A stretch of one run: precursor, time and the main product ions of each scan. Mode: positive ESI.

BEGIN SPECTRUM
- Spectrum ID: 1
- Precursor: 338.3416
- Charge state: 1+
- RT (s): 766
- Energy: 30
m/z (Th),Relative
50.9426,43
57.0706,81
59.0612,96
69.0710,94
71.0862,64
77.0074,47
83.0860,72
92.0766,100
95.0860,80
97.1018,92
125.0964,78
174.2265,59
338.3376,76
END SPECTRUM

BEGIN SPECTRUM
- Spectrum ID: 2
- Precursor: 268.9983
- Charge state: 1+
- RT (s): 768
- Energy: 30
m/z (Th),Relative
59.0613,100
83.9159,11
98.9848,28
102.1282,53
102.9179,14
104.9928,57
154.1212,14
205.9879,18
END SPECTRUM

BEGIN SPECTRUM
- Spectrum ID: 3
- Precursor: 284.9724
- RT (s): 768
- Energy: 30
m/z (Th),Relative
51.9000,28
57.0707,34
59.0612,55
83.0862,49
92.0766,40
95.0859,42
97.1017,34
162.2124,39
249.1842,100
266.2104,47
END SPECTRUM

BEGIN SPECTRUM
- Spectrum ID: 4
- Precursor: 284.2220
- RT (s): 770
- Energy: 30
m/z (Th),Relative
57.0706,52
59.0614,54
68.9533,37
69.0708,37
95.0861,40
107.1428,51
119.0484,45
132.9424,41
135.1162,40
181.0152,44
249.1850,100
284.2208,70
END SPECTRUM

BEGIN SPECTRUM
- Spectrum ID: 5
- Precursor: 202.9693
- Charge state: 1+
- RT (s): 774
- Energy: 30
m/z (Th),Relative
57.0707,37
59.0614,100
59.0638,18
100.0762,31
118.9675,16
119.9773,18
120.0507,16
141.1019,37
142.1225,25
142.9318,26
149.0234,85
158.9720,25
170.1001,17
176.9830,37
177.9812,26
201.1597,44
END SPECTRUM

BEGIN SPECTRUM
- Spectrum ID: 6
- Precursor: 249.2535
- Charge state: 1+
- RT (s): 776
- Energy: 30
m/z (Th),Relative
72.0816,2
86.0970,2
90.0920,2
118.1229,36
119.1264,3
132.1384,100
133.1418,9
END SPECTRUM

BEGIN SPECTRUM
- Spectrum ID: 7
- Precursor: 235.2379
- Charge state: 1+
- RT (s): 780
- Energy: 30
m/z (Th),Relative
76.0764,3
118.1229,100
119.1263,7
132.1384,10
END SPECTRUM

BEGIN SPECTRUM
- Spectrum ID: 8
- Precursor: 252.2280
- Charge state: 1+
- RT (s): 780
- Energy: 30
m/z (Th),Relative
59.0613,3
72.0816,3
86.0971,3
90.0919,4
102.1282,3
118.1229,38
119.1263,4
132.1384,100
133.1418,18
END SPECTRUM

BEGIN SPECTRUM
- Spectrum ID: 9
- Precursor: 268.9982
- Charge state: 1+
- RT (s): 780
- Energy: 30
m/z (Th),Relative
59.0612,100
66.9014,9
98.9847,20
102.1281,34
104.9926,59
205.9881,21
210.0081,18
254.1878,13
END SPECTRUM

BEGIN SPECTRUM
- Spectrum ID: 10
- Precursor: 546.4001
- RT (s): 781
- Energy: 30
m/z (Th),Relative
59.0612,100
89.0602,84
102.1286,54
133.0856,67
136.9409,65
180.2277,58
200.8618,61
END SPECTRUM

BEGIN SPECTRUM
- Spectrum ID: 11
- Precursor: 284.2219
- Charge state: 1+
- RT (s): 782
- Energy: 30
m/z (Th),Relative
52.9426,30
54.9739,31
59.0613,59
69.0706,39
83.0863,41
87.8653,44
95.0865,51
105.1214,34
249.1854,100
250.8379,46
284.2203,53
END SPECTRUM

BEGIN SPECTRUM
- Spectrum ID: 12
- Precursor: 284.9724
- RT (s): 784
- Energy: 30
m/z (Th),Relative
73.0640,31
80.0658,31
83.0864,41
97.1016,44
109.1016,41
136.8669,33
249.1846,100
266.2111,37
END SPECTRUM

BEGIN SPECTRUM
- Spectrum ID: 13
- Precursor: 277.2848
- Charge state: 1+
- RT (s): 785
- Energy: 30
m/z (Th),Relative
57.0707,12
58.9616,6
59.0614,49
87.8849,7
98.1131,7
98.9757,28
116.9862,14
132.1382,51
146.1540,100
149.0233,59
155.1785,7
158.9723,14
174.0315,9
176.0231,11
176.9833,28
192.0421,7
194.0238,8
194.9935,20
195.9896,14
232.2838,9
241.9907,7
248.8143,8
END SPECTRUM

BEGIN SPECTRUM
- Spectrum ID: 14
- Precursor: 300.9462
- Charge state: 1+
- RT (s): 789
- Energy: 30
m/z (Th),Relative
59.0613,100
67.9958,13
102.0913,19
136.9406,19
175.8312,15
222.1337,16
240.2322,65
289.2990,16
END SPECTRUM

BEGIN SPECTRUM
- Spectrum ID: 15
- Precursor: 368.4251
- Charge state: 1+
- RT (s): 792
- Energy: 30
m/z (Th),Relative
58.0029,8
59.0613,100
102.1285,11
115.0685,11
129.0542,13
175.8377,11
368.4264,69
END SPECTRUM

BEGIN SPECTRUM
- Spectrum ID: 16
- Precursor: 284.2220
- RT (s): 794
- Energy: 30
m/z (Th),Relative
57.0141,31
57.0708,49
59.0613,90
69.0707,51
89.0932,44
95.0861,48
97.1016,67
99.9003,40
104.9917,35
111.1174,46
120.9663,60
173.9626,40
175.9691,42
221.1908,59
249.1846,100
284.2202,61
END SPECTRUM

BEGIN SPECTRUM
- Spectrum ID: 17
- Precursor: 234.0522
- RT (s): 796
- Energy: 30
m/z (Th),Relative
118.1229,100
119.1263,7
132.1383,10
END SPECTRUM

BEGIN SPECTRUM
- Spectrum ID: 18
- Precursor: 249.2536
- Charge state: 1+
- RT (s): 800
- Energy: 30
m/z (Th),Relative
72.0816,2
86.0970,2
90.0919,2
118.1229,36
119.1263,3
132.1384,100
133.1418,8
END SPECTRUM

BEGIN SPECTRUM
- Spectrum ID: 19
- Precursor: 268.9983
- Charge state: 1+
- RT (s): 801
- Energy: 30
m/z (Th),Relative
55.0393,3
59.0613,100
74.0971,3
81.0429,5
92.0761,10
98.9847,6
102.1283,9
104.9927,16
109.1010,5
140.1045,5
174.0304,6
189.1633,4
192.0412,10
205.9875,8
210.0075,16
252.1985,4
END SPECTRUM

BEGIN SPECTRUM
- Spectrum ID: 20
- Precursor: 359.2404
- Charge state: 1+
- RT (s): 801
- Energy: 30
m/z (Th),Relative
52.9074,12
59.0613,100
92.0752,26
92.0803,28
132.1379,23
256.1193,15
292.8501,17
343.2585,18
355.4408,15
359.2410,23
END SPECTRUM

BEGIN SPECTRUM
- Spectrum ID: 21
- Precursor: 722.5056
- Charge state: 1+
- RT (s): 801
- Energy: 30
m/z (Th),Relative
59.0613,100
89.0603,73
96.8550,29
133.0860,55
148.1857,33
203.8420,26
488.3577,33
END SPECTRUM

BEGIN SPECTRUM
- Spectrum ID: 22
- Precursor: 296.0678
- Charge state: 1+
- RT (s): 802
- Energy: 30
m/z (Th),Relative
59.0613,100
64.0688,8
81.0429,10
132.0068,17
132.9909,14
133.0043,29
133.9886,37
134.0021,11
135.9565,13
151.0150,19
151.9990,11
153.9669,20
154.1086,9
157.0043,30
159.0088,9
173.0332,29
174.0312,58
175.0149,24
175.0288,12
176.9819,11
191.0429,14
192.0419,86
194.9943,15
195.9888,16
238.0146,16
256.0244,13
END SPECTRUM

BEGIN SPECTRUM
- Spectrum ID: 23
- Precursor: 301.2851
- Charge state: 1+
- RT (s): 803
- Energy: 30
m/z (Th),Relative
59.0613,100
81.0430,15
92.0795,11
102.0916,11
106.0112,7
114.0418,7
138.0002,13
156.0109,11
199.0344,9
212.2373,12
219.8998,8
240.2321,73
241.2360,12
298.3432,9
END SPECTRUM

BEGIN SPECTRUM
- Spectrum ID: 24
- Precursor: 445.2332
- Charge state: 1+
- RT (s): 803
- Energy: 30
m/z (Th),Relative
55.8937,4
59.0612,100
92.0757,8
107.9674,5
117.0285,5
314.0133,7
END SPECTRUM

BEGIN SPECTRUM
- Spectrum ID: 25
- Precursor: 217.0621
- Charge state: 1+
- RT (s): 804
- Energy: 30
m/z (Th),Relative
59.0613,100
98.9758,11
114.9829,10
116.9861,7
132.0065,14
132.9911,12
133.0045,33
133.9885,44
134.9726,6
135.9567,12
151.0150,27
151.9992,14
153.9670,14
156.0066,7
156.9503,7
157.0044,26
158.9475,9
158.9724,16
160.9455,6
173.0332,19
174.0311,42
175.0151,40
176.9829,25
191.0436,8
192.0415,76
194.9935,8
195.9888,8
215.1752,8
END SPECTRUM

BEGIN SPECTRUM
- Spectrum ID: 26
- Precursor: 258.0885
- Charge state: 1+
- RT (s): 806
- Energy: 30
m/z (Th),Relative
59.0613,31
81.0430,18
98.9758,100
104.9927,5
114.9829,18
116.9861,47
133.0045,16
133.9886,25
134.9965,11
135.9565,11
140.0020,11
151.0148,8
153.9670,9
157.0043,18
158.0126,18
158.9725,41
173.0330,7
174.0309,32
175.0152,29
175.0382,8
175.9857,12
176.0220,8
176.9830,61
177.0431,15
177.9805,6
192.0416,60
194.9931,10
217.0598,6
END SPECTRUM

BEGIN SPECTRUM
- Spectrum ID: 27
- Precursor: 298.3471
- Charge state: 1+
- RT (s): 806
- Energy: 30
m/z (Th),Relative
59.0613,86
81.0429,41
115.0576,29
117.1390,39
122.9900,29
133.0048,30
133.9885,63
136.9400,21
138.0004,60
138.9845,21
151.0147,22
153.9669,34
156.0110,62
157.0042,25
174.0309,46
175.0146,30
175.0291,25
179.0265,24
180.0108,40
192.0417,96
194.9937,25
197.0377,77
199.0205,26
238.0154,28
240.2320,100
243.0103,37
256.0242,36
298.3470,40
END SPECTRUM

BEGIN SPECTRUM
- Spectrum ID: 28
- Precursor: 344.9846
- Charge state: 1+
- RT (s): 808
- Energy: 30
m/z (Th),Relative
62.9825,6
80.9486,6
92.0774,3
92.9177,3
104.9927,100
107.9674,7
111.0919,4
114.0259,3
118.1230,35
128.9529,3
182.0523,5
220.9706,6
230.2476,21
240.2315,6
262.9814,14
278.2334,3
END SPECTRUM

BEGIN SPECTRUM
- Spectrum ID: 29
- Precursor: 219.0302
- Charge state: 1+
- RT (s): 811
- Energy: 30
m/z (Th),Relative
104.1074,33
118.1229,100
END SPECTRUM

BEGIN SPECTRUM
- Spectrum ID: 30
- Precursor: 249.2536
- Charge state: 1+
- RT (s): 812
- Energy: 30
m/z (Th),Relative
72.0816,2
90.0919,2
118.1229,36
119.1261,2
132.1384,100
133.1418,8
END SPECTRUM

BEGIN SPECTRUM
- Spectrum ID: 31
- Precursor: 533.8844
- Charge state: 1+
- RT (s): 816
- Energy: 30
m/z (Th),Relative
72.5415,33
93.5737,37
114.5057,40
128.9536,100
187.8250,40
211.3848,38
456.6075,42
END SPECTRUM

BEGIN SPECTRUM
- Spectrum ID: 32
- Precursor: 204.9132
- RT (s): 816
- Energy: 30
m/z (Th),Relative
62.0609,3
100.1124,2
104.1074,100
132.1384,2
164.9199,7
END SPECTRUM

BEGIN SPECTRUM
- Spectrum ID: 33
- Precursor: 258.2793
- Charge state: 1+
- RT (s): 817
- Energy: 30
m/z (Th),Relative
58.0661,49
135.9560,49
158.0137,38
176.9832,55
258.2782,100
END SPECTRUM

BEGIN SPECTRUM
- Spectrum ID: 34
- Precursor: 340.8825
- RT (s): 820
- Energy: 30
m/z (Th),Relative
67.0643,26
128.9536,100
159.9332,25
199.1181,26
END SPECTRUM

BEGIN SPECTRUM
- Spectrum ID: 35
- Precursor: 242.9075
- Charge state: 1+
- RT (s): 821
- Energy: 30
m/z (Th),Relative
52.0301,40
59.0497,45
81.0705,67
102.1279,100
103.0757,56
186.9121,96
224.8962,87
236.8675,62
END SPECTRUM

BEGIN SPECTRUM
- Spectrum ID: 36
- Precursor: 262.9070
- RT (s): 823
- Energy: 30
m/z (Th),Relative
86.0970,3
90.0919,3
92.0791,3
118.1231,4
132.1384,100
133.1416,9
142.9480,5
146.1536,18
162.0339,3
163.0177,7
164.9300,20
181.0294,6
204.0455,3
246.8784,7
261.1309,5
END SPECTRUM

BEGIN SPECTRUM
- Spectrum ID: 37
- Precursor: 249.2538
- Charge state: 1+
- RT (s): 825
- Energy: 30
m/z (Th),Relative
72.0815,2
90.0918,2
118.1229,35
119.1264,3
128.9534,3
132.1384,100
133.1417,9
164.9301,3
END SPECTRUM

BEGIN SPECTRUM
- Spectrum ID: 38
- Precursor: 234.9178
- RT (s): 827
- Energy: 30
m/z (Th),Relative
76.0764,3
118.1229,100
119.1263,6
128.9537,4
132.1383,11
END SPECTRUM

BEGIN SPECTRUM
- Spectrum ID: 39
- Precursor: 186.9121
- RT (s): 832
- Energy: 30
m/z (Th),Relative
58.0660,20
68.0663,20
70.0658,19
72.0816,23
83.0857,25
86.0972,47
88.0224,17
104.9928,39
124.1124,35
125.1070,42
128.9534,24
142.9487,32
184.1700,44
184.1883,22
186.9123,100
END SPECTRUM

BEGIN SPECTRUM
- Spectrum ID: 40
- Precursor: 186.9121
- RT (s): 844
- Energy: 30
m/z (Th),Relative
72.0814,42
78.9416,30
86.0970,85
104.9929,63
113.1429,32
142.9480,49
151.8951,29
170.1535,100
184.1705,43
186.9121,97
END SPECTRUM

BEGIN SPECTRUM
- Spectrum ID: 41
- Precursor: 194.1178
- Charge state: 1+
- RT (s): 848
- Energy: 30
m/z (Th),Relative
58.0659,17
86.0971,50
89.0605,51
100.1126,20
132.0954,17
135.0440,60
138.1289,18
154.1201,27
155.1545,50
163.1552,16
192.1757,18
194.1171,100
END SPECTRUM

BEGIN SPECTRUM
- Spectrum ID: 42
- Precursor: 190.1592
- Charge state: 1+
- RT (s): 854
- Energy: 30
m/z (Th),Relative
86.0970,39
149.0229,57
168.0439,18
170.1538,65
188.1439,20
190.1592,100
END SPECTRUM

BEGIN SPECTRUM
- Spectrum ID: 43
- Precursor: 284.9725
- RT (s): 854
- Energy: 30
m/z (Th),Relative
50.7341,19
58.8794,21
66.8294,19
81.0703,30
164.9298,100
168.9861,20
189.7171,23
194.3119,25
236.6079,23
END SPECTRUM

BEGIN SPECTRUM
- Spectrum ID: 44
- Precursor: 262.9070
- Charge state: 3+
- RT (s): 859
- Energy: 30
m/z (Th),Relative
56.9802,6
66.7858,8
68.9807,8
80.6805,7
91.0158,6
98.9759,10
99.1388,7
132.1383,100
133.1419,12
142.9484,17
146.1540,9
160.4755,8
164.9302,86
261.1321,8
384.0581,8
END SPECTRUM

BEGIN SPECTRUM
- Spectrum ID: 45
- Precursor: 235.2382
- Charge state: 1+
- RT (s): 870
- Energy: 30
m/z (Th),Relative
76.0766,3
118.0869,3
118.1229,100
119.1261,9
128.9535,3
132.1383,11
END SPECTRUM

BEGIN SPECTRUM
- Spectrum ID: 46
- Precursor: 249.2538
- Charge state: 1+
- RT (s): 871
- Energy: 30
m/z (Th),Relative
60.0636,2
118.1229,34
132.1384,100
133.1420,6
164.9288,3
END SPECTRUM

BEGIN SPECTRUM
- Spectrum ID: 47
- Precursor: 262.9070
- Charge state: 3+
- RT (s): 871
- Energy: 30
m/z (Th),Relative
56.4231,9
61.8098,8
65.7918,7
66.5152,8
72.9560,8
98.9191,8
98.9758,35
104.9923,13
132.1385,100
142.9475,12
146.1541,15
160.0455,14
164.9301,92
173.6152,9
181.0457,9
196.9062,10
206.1400,11
384.4869,9
506.1496,9
END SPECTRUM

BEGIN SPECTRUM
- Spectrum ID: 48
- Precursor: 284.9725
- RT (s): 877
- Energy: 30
m/z (Th),Relative
67.0992,29
89.0603,38
96.9968,27
124.8312,35
164.9302,100
END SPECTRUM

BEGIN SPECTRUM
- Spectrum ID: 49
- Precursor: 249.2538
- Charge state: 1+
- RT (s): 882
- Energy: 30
m/z (Th),Relative
59.0500,3
61.9006,2
62.9115,2
73.9160,3
88.0764,2
118.1230,39
132.1383,100
133.1414,6
164.9301,5
238.7722,3
END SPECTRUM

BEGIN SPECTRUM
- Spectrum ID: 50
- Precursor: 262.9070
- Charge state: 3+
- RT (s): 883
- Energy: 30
m/z (Th),Relative
68.9392,8
73.6194,8
82.2560,7
93.5504,8
98.9759,42
104.9928,14
116.9862,20
132.1385,100
134.0219,8
134.5380,9
139.2579,10
140.0020,14
142.9474,14
146.1539,21
160.0453,16
164.9299,51
176.9822,9
177.0185,8
177.0434,10
197.3082,10
229.6430,10
261.1308,16
454.2224,8
END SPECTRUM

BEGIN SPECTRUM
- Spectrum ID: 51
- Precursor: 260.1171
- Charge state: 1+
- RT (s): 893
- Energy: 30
m/z (Th),Relative
72.9290,4
98.9758,100
116.9861,48
128.8865,5
132.1383,6
134.9969,11
135.9568,6
140.0020,12
158.0126,24
158.9724,14
159.0081,8
160.0456,17
164.9295,31
175.9853,11
176.0225,12
176.9830,19
177.0186,7
177.0434,11
192.1410,5
END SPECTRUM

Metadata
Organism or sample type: Homo sapiens
Instrument: Thermo Q Exactive Orbitrap
Study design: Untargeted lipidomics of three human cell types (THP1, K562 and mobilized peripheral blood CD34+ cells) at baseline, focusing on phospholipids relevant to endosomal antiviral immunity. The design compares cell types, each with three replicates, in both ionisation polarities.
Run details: material: cultured cells; strain: mobilized peripheral blood CD34+ cells; group: mPB-CD34+; chromatography: Reversed phase; ACQUITY UPLC HSS T3 (150 x 2.1mm,1.8um)
Data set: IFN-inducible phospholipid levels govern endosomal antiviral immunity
